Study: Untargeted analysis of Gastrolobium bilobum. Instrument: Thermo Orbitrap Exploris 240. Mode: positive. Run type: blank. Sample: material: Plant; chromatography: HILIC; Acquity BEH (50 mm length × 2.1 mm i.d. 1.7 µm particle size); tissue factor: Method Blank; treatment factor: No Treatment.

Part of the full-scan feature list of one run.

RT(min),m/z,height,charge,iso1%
2.45,193.9736,4.7e4,-,-
2.46,124.0868,4.9e5,-,-
2.46,181.9882,2.5e5,-,-
2.46,67.0417,1.7e6,-,-
2.46,60.0637,4.9e5,-,-
2.46,145.9854,1.9e5,-,-
2.46,103.9553,1.4e5,-,-
2.46,123.9643,6.2e4,-,-
2.46,227.0280,4.0e4,-,-
2.46,168.9194,5.3e4,-,-
2.46,227.0330,4.3e4,-,-
2.46,327.9184,3.8e4,-,-
2.46,146.9803,2.1e6,-,-
2.46,64.0158,1.6e6,-,-
2.46,60.0444,1.1e6,-,-
2.46,312.9430,4.4e4,-,-
2.46,236.9070,4.1e4,-,-
2.46,140.9617,3.7e4,-,-
2.47,120.1018,3.4e5,-,-
2.47,287.8887,7.8e4,-,-
2.47,382.8370,7.2e4,-,-
2.47,198.2090,5.0e4,-,-
2.47,271.9165,5.0e4,-,-
2.47,339.9037,4.8e4,-,-
2.47,366.8647,3.8e4,-,-
2.47,69.0447,7.0e5,-,-
2.47,124.0870,4.5e5,-,-
2.47,209.9460,2.3e5,-,-
2.47,355.8762,1.6e5,1,13
2.47,314.8498,4.7e4,-,-
2.47,318.1058,4.2e4,-,-
2.47,55.0417,7.0e5,-,-
2.47,95.0603,6.1e5,-,-
2.47,80.0370,9.4e5,-,-
2.47,328.9153,1.7e5,-,-
2.47,224.0116,8.8e4,-,-
2.48,70.0651,3.8e5,-,-
2.48,60.0444,1.1e6,-,-
2.48,183.9890,1.5e5,-,-
2.48,292.0727,5.7e4,-,-
2.48,469.8566,4.3e4,-,-
2.48,323.9264,9.5e4,-,-
2.48,350.8874,4.2e4,-,-
2.48,56.0495,1.3e6,-,-
2.48,90.0913,2.6e5,-,-
2.48,265.0156,1.9e5,-,-
2.48,110.0085,1.4e5,1,15
2.48,160.1807,7.1e4,-,-
2.49,75.0998,6.1e5,-,-
2.49,169.0458,2.3e5,1,12
2.49,192.0617,1.8e5,1,11
2.49,128.0192,1.4e5,1,11
2.49,168.0505,8.7e4,-,-
2.49,410.9458,4.8e4,-,-
2.49,437.9067,4.8e4,-,-
2.49,152.0356,2.8e5,-,-
2.49,296.9654,2.0e5,1,26
2.49,155.0301,9.1e4,-,-
2.49,255.9389,7.0e4,-,-
2.49,291.9765,6.2e4,1,31
2.49,267.0129,5.5e4,-,-
2.49,266.0169,4.6e4,-,-
2.49,442.8954,4.1e4,-,-
2.50,66.0338,3.6e5,1,8
2.50,88.0756,1.1e6,-,-
2.50,70.0651,3.7e5,-,-
2.50,118.1225,1.9e5,-,-
2.50,254.1073,6.6e4,-,-
2.50,275.9734,4.1e4,-,-
2.50,234.9471,1.4e5,-,-
2.50,202.9971,8.3e4,-,-
2.50,244.0237,6.1e4,-,-
2.50,229.9579,4.3e4,-,-
2.50,276.9644,4.2e4,-,-
2.51,69.0447,7.8e5,-,-
2.51,66.0339,3.4e5,-,-
2.51,120.1018,3.3e5,-,-
2.51,348.9273,5.0e4,-,-
2.51,56.0495,1.2e6,-,-
2.51,60.0637,4.2e5,-,-
2.51,70.0651,3.3e5,1,7
2.51,90.0913,2.4e5,-,-
2.51,261.9079,5.9e4,-,-
2.51,120.1018,3.9e5,-,-
2.52,60.0444,1.2e6,-,-
2.52,70.0651,3.5e5,1,6
2.52,67.0417,1.5e6,-,-
2.52,56.0495,1.2e6,-,-
2.53,124.0868,4.1e5,-,-
2.53,72.0808,1.4e5,-,-
2.53,128.1433,3.8e4,-,-
2.53,88.1120,4.5e5,-,-
2.53,168.9194,3.9e4,-,-
2.54,64.0158,1.4e6,-,-
2.54,75.0998,5.8e5,-,-
2.54,227.0274,4.0e4,-,-
2.54,88.0756,1.2e6,-,-
2.54,124.0868,3.9e5,-,-
2.54,168.0161,5.3e4,-,-
2.54,145.9792,4.6e4,-,-
